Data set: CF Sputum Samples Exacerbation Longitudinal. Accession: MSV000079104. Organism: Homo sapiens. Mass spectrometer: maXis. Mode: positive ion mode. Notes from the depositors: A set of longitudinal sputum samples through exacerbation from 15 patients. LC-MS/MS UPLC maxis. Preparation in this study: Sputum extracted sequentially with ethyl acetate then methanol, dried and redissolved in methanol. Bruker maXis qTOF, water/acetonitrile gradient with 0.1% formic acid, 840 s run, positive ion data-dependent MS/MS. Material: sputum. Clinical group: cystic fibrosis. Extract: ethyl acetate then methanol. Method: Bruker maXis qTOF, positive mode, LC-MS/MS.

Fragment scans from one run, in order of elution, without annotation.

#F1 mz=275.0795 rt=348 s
strong (>30%): 98.973 105.070 107.087 110.978 119.089 134.943 135.082 138.034 155.003 156.045 158.041 158.993 160.039 169.052 171.048 178.058 209.064 211.149 212.947 214.929 217.906 234.951 249.023
medium (5-30%): 97.992 111.018 140.991 152.956 183.018

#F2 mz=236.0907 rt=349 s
strong (>30%): 107.087 110.976 135.081 154.999
medium (5-30%): 87.023 98.974 105.027 108.090 124.037 124.994 125.052 140.031 140.991 142.050 150.048 155.924 160.046 169.052 170.926 172.065 178.002 185.021 191.014 193.955 198.917 200.946 206.983 209.945

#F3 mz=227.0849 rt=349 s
strong (>30%): 92.070 98.976 101.948 105.072 107.085 108.090 108.121 110.979 112.022 123.869 128.989 135.081 138.924 140.980 141.034 143.962 150.044 151.064 158.976 169.062 173.929 175.953 180.945 194.929 209.954
medium (5-30%): 114.034 147.077 160.046

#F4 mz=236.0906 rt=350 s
strong (>30%): 98.976 107.085 110.979 135.081 147.041 156.043 158.996 230.931
medium (5-30%): 96.022 112.117 114.032 118.942 123.931 125.935 131.033 134.026 140.986 161.994 173.936 182.940 185.011 186.916 187.916 188.918 191.945 200.924 210.020 211.954

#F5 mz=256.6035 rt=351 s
strong (>30%): 107.086 119.083 128.989 135.081 140.987 144.961 173.950 203.023 216.930 222.913 225.028 230.941 232.927 234.939 251.071
medium (5-30%): 123.027 124.992 126.038 150.044 158.931 168.959 170.929 182.029 185.021 186.022 195.911 205.029 248.068

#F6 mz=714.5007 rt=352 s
strong (>30%): 282.284 437.205
medium (5-30%): 119.083 182.109 184.075 217.122 252.271 264.270 265.082 265.267 276.068 278.903 283.281 300.296 301.287 332.157 366.162 406.812 441.660 483.997 511.776 568.738 585.235 597.727 615.141 656.072 667.222 669.089

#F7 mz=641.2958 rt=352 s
strong (>30%): 233.076 300.116 367.153 367.653 434.694
medium (5-30%): 166.041 175.038 184.072 211.057 301.125 323.158 337.276 368.149 376.660 429.861 434.193 448.862 473.382 478.279 515.208 535.106 537.959 545.807 546.105 549.804 569.896 629.772 639.413

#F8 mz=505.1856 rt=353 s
strong (>30%): 353.426 399.364 437.197
medium (5-30%): 140.142 215.045 237.022 245.040 259.096 303.121 305.207 324.877 326.112 346.390 346.946 352.873 367.005 368.906 369.854 370.890 385.174 399.873 426.834 438.206 438.816 439.200 459.183 466.290 503.097

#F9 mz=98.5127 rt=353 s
strong (>30%): 63.546
medium (5-30%): 63.607

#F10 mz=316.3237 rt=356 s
strong (>30%): 102.091 104.071 105.070 106.041 106.089 152.954 165.992 167.040 177.013 181.951 188.929 194.915 204.878 205.037 206.908 214.917 231.890 235.942 243.938 243.960 252.160 274.896 278.911 286.185 293.917 298.314 299.308 316.325

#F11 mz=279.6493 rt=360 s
strong (>30%): 98.988 104.105 112.991 125.000 138.938 139.032 181.028 184.077 192.962 229.931 240.105 258.045 259.971
medium (5-30%): 97.104 107.084 118.920 131.006 135.083 136.933 152.035 154.942 159.046 171.069 176.019 184.916 195.910 223.122 256.065

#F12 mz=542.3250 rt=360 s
strong (>30%): 146.982 184.075 337.277 483.252
medium (5-30%): 104.110 129.102 150.964 178.063 188.071 211.002 240.102 257.053 270.204 338.278 346.086 359.262 369.265 396.149 396.489 397.215 397.477 398.128 424.480 428.822 437.188 453.109 479.433 499.995

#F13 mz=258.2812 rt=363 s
strong (>30%): 98.978 107.086 107.122 110.979 115.968 129.100 141.036 154.944 164.927 167.115 182.935 198.918 200.210 200.925 201.155 213.928 216.930 218.941 219.006 224.945 234.074 234.938 235.945 236.948 252.956 254.961 254.964 256.300

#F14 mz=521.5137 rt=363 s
strong (>30%): 184.074 422.998 424.469 435.703 437.200 457.794 481.239 482.246 497.728
medium (5-30%): 104.110 224.107 229.153 291.091 366.075 366.867 386.887 395.487 404.872 433.840 441.818 442.982 451.483 454.916 464.229 477.309 480.475 501.340 502.338

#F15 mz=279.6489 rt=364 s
strong (>30%): 112.990 172.956 184.076
medium (5-30%): 97.063 104.107 105.070 112.022 125.001 130.999 134.051 135.952 136.935 140.989 151.077 152.064 158.009 166.062 175.151 184.938 192.959 198.972 203.025 203.925 228.975 240.029 242.948 250.113 251.935

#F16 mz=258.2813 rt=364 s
strong (>30%): 97.990 103.054 105.072 107.086 110.977 138.969 154.949 170.921 182.959 184.940 194.909 198.918 200.925 200.948 201.013 201.923 202.928 204.932 206.940 213.944 218.939 234.941 236.950 240.272 252.950 253.958 254.967 256.307

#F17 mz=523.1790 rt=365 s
strong (>30%): 104.108 184.076
medium (5-30%): 105.109 185.078 300.173 502.326 503.329 520.347 523.182
weak (<5%): 124.998 338.288 449.138 475.188

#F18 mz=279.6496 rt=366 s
strong (>30%): 112.990 184.075 234.964
medium (5-30%): 106.080 125.000 131.004 133.069 136.931 136.945 139.027 146.070 148.037 152.042 152.954 163.018 166.065 169.047 185.080 188.907 192.956 193.950 212.949 216.977 219.071 222.017 237.954 240.100 250.113

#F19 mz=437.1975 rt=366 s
strong (>30%): 107.089 123.044 164.080 182.187 184.075 234.913 276.019 303.126 313.334 327.890 331.223 347.380 348.876 379.830 380.849 388.856 399.773 417.295 420.195 437.200
medium (5-30%): 171.085 229.922 247.022 321.914 328.850 336.892 366.879 391.327

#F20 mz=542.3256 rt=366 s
strong (>30%): 104.107 184.076 395.487 483.254 484.254
medium (5-30%): 107.003 146.980 175.987 187.150 293.129 300.904 312.964 313.163 320.965 321.175 329.893 330.660 339.293 351.185 385.475 386.476 395.986 418.866 428.852 432.311 477.822 480.484 526.335

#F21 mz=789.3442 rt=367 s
strong (>30%): 289.155
medium (5-30%): 184.077 233.093 287.196 290.161 307.166 523.179 525.181
weak (<5%): 340.169 586.748 610.789 664.233 671.862 706.678 762.035

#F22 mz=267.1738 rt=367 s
strong (>30%): 98.983
medium (5-30%): 94.980 114.954 127.003 134.946 136.940 144.944 145.018 152.960 155.048 155.065 159.089 162.937 163.029 170.960 184.902 186.913 198.950 210.889 228.924 230.133 230.925 236.912 237.881 238.929 242.948 256.884 263.972

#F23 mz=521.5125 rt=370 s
strong (>30%): 339.291 460.255
medium (5-30%): 146.980 163.148 184.074 314.288 340.303 345.879 399.817 424.477 442.492 443.179 452.000 452.499 457.189 457.709 459.254 461.361 461.788 475.879 482.475 486.799 498.500 498.532 502.802 511.484 518.325 519.333

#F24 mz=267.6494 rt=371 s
strong (>30%): 98.985 104.108 112.993 118.918 124.997 134.069 136.930 140.987 157.034 172.026 180.957 181.023 184.080 185.081 190.022 194.911 198.959 207.106 210.974 221.914 222.935 230.928 235.926 238.935 242.938 247.000 258.039 260.867

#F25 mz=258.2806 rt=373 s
strong (>30%): 88.951 99.120 128.037 133.979 158.933 173.931 194.913 198.920 199.933 199.996 200.924 218.938 230.936 234.941 236.949 252.956 254.962
medium (5-30%): 136.934 142.988 152.949 164.118 172.956 204.872 205.063 216.935 221.932 232.925 253.948

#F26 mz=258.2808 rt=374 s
strong (>30%): 112.931 136.930 182.919 198.924 200.928 218.944 221.932 222.935 234.945 236.951 252.951 254.962
medium (5-30%): 118.920 142.016 152.964 171.927 172.955 176.984 210.927 214.958 216.937 230.934 232.940 235.945 236.866 238.938 250.935 255.947

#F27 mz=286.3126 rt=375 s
strong (>30%): 112.990 125.001 136.933 162.948 180.954 184.074 268.302 269.304
medium (5-30%): 104.110 105.113 109.103 118.920 121.028 154.949 166.064 167.043 180.911 185.078 188.927 210.973 220.898 221.923 226.905 233.892 257.059 269.932 279.145 280.932

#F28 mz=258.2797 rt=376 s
strong (>30%): 136.934 154.945 180.921 182.936 198.919 199.996 200.931 209.919 216.944 218.939 219.965 224.954 227.091 236.949 254.961
medium (5-30%): 100.966 116.932 118.920 136.956 139.007 150.024 152.927 168.928 172.954 217.927 225.056 225.872 234.956

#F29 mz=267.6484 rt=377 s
strong (>30%): 112.991 131.004 136.937 162.942 184.076 192.961 210.973
medium (5-30%): 98.984 101.950 104.108 107.086 112.015 118.919 150.034 154.944 163.013 171.038 180.958 185.081 198.973 208.009 212.967 218.068 228.982 230.934 232.084 236.899 244.934

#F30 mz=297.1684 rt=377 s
strong (>30%): 112.992 123.119 125.003 125.097 130.999 136.930 149.014 149.031 158.039 167.049 180.034 184.079 186.922 192.959 204.921 205.117 224.105 224.904 230.934 240.097 251.045 252.949 253.146 256.006 257.251 261.923 277.157 278.149
